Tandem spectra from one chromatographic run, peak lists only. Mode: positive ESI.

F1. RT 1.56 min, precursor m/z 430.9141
98.0574 -- 21; 149.0220 -- 100; 191.0173 -- 17; 211.1434 -- 21; 217.1207 -- 16; 271.1551 -- 20; 312.1725 -- 16; 313.2773 -- 15; 314.1646 -- 17; 385.1741 -- 15

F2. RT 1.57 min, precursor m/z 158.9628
103.0513 -- 17; 115.0521 -- 58; 116.0465 -- 17; 117.0576 -- 30; 117.0689 -- 34; 130.0635 -- 37; 143.0723 -- 79; 144.0787 -- 100; 145.0806 -- 17; 155.0602 -- 41

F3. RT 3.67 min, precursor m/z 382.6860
102.0532 -- 38; 110.0699 -- 41; 129.1009 -- 28; 147.1119 -- 34; 167.0810 -- 51; 178.0495 -- 24; 195.0742 -- 23; 196.0603 -- 31; 217.1333 -- 34; 244.1647 -- 100

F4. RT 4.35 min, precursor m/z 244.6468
98.0583 -- 13; 120.0794 -- 100; 121.0825 -- 10; 125.0699 -- 6; 130.0639 -- 6; 148.0751 -- 7; 154.0725 -- 95; 155.0755 -- 7; 172.1119 -- 12; 217.1331 -- 19

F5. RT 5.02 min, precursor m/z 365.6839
116.0689 -- 20; 129.1008 -- 15; 130.0852 -- 12; 147.1111 -- 22; 167.0811 -- 100; 215.0844 -- 20; 217.1334 -- 31; 244.1647 -- 97; 245.1285 -- 14; 245.1477 -- 23

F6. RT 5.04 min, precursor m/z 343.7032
112.0854 -- 15; 120.0794 -- 9; 142.0963 -- 28; 156.0939 -- 10; 169.1082 -- 15; 197.1032 -- 13; 214.1295 -- 50; 229.1544 -- 100; 230.1575 -- 11; 311.1822 -- 12

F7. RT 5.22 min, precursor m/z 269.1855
122.0570 -- 21; 125.1131 -- 22; 128.1046 -- 100; 129.1036 -- 34; 144.0808 -- 41; 211.0605 -- 21; 230.1884 -- 30; 234.2234 -- 31; 235.2020 -- 25; 252.2320 -- 70

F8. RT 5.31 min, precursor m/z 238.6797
95.0838 -- 3; 97.0992 -- 5; 101.1055 -- 7; 129.1009 -- 100; 130.0848 -- 11; 130.1037 -- 6; 147.1119 -- 8; 205.1337 -- 4; 216.1341 -- 4; 222.1597 -- 5

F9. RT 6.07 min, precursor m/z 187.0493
95.0297 -- 41; 97.9673 -- 15; 100.9306 -- 10; 116.0472 -- 8; 117.0559 -- 6; 118.9657 -- 9; 126.9678 -- 6; 128.9355 -- 10; 183.0893 -- 5; 187.0501 -- 100

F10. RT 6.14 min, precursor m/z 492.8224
116.0691 -- 100; 183.1489 -- 8; 260.1835 -- 10; 316.2239 -- 14; 316.7272 -- 7; 330.2209 -- 29; 330.7232 -- 8; 435.2911 -- 18; 435.7926 -- 9; 492.8216 -- 53

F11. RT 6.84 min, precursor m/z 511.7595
110.0693 -- 29; 116.0691 -- 100; 183.1485 -- 24; 213.0656 -- 52; 223.1538 -- 31; 235.1082 -- 26; 251.1492 -- 48; 281.1498 -- 35; 326.2075 -- 34; 447.1656 -- 53

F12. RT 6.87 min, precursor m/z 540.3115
120.0790 -- 23; 132.1006 -- 67; 136.0739 -- 25; 295.1884 -- 32; 342.1810 -- 36; 409.2071 -- 37; 434.2711 -- 22; 473.2740 -- 100; 474.2793 -- 25; 508.2751 -- 48

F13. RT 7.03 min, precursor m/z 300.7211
95.0838 -- 20; 99.0896 -- 5; 100.0713 -- 6; 101.1051 -- 6; 109.0993 -- 8; 129.1008 -- 100; 130.0841 -- 9; 139.1114 -- 5; 144.0790 -- 23; 147.1120 -- 15

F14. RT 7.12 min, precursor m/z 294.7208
95.0837 -- 7; 97.0998 -- 16; 101.1043 -- 10; 129.1011 -- 100; 130.0859 -- 19; 131.0871 -- 9; 144.0792 -- 14; 147.1105 -- 21; 215.0824 -- 12; 216.1318 -- 10

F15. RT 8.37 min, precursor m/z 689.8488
102.0648 -- 28; 124.0803 -- 23; 133.0854 -- 100; 148.0579 -- 34; 159.0916 -- 29; 173.1291 -- 25; 177.1126 -- 49; 261.1482 -- 24; 272.1757 -- 48; 369.2115 -- 25

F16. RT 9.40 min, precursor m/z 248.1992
97.0620 -- 46; 100.0749 -- 53; 105.0679 -- 100; 111.0792 -- 46; 117.0696 -- 65; 120.0787 -- 79; 130.0637 -- 93; 131.0849 -- 72; 230.1884 -- 77; 248.2020 -- 62

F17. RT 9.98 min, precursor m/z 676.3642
608.3781 -- 35; 609.3760 -- 11; 610.3815 -- 3; 630.3597 -- 100; 631.3629 -- 34; 632.3650 -- 8

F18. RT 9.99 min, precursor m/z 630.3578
124.0779 -- 42; 221.1376 -- 33; 222.2208 -- 20; 293.8767 -- 20; 357.1423 -- 23; 369.2159 -- 27; 561.3467 -- 19; 626.3520 -- 26; 627.3521 -- 63; 630.3579 -- 100

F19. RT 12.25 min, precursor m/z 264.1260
97.0656 -- 64; 105.0679 -- 69; 117.0541 -- 59; 119.0707 -- 71; 129.9857 -- 86; 146.0936 -- 100; 226.1015 -- 84; 230.1860 -- 76; 242.1233 -- 61; 261.1307 -- 57

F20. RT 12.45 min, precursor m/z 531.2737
103.0519 -- 2; 119.0840 -- 100; 120.0876 -- 7; 133.0636 -- 11; 141.1120 -- 10; 263.1270 -- 5

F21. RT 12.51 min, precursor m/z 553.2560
119.0840 -- 33; 120.0877 -- 17; 133.0627 -- 5; 135.0782 -- 3; 263.1273 -- 5; 264.1303 -- 3; 398.2024 -- 3; 419.1816 -- 4; 532.2780 -- 3; 553.2546 -- 100

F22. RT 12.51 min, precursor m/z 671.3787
98.0695 -- 7; 112.0851 -- 21; 119.0843 -- 20; 133.0843 -- 5; 141.1121 -- 100; 142.1131 -- 7; 267.1237 -- 6; 323.1855 -- 10; 531.2731 -- 16; 532.2781 -- 5

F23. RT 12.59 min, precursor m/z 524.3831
95.0834 -- 23; 239.2367 -- 52; 240.1296 -- 20; 313.2736 -- 64; 359.2442 -- 100; 359.7457 -- 35; 360.2432 -- 44; 360.7449 -- 19; 387.2026 -- 21; 479.2511 -- 33

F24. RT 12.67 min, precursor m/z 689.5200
226.9521 -- 42; 295.1173 -- 19; 353.2651 -- 68; 354.2696 -- 100; 355.1999 -- 22; 355.2713 -- 47; 359.2459 -- 22; 359.7455 -- 14; 524.3870 -- 12; 541.3155 -- 10

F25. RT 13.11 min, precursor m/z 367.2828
96.0789 -- 24; 101.0672 -- 37; 110.1023 -- 27; 132.0992 -- 29; 135.1152 -- 24; 158.9638 -- 26; 184.8871 -- 100; 191.0324 -- 28; 278.8920 -- 25; 367.2801 -- 29

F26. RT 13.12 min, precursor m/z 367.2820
95.0848 -- 32; 96.0869 -- 22; 110.1008 -- 30; 117.0692 -- 21; 141.1119 -- 21; 184.8895 -- 98; 258.1625 -- 41; 325.2240 -- 22; 365.3145 -- 23; 367.2816 -- 100

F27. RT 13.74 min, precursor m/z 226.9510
96.9352 -- 100; 113.9369 -- 41; 116.9697 -- 59; 118.0643 -- 58; 124.9428 -- 24; 130.0638 -- 36; 137.9617 -- 45; 144.0799 -- 24; 155.9720 -- 30; 159.9453 -- 30

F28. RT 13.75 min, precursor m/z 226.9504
96.9357 -- 100; 97.9429 -- 31; 114.9473 -- 30; 125.0678 -- 34; 130.0646 -- 75; 132.9568 -- 35; 137.9633 -- 58; 144.0788 -- 67; 159.9442 -- 44; 181.0982 -- 27

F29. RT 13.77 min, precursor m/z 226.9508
96.9363 -- 100; 97.9435 -- 25; 113.9413 -- 15; 114.9459 -- 38; 117.0571 -- 43; 118.0639 -- 44; 126.9663 -- 15; 137.9635 -- 54; 141.9341 -- 15; 155.9727 -- 16

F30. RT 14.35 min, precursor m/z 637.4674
133.0846 -- 76; 144.0760 -- 18; 166.0893 -- 19; 177.1120 -- 43; 188.1029 -- 21; 221.1379 -- 26; 226.9509 -- 100; 362.9260 -- 27; 628.9530 -- 32; 637.4703 -- 43

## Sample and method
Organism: Xenorhabdus
Acquired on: impact
Preparation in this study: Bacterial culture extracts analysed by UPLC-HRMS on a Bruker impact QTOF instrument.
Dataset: Xenorhabdus Photorhabdus GoetheUni
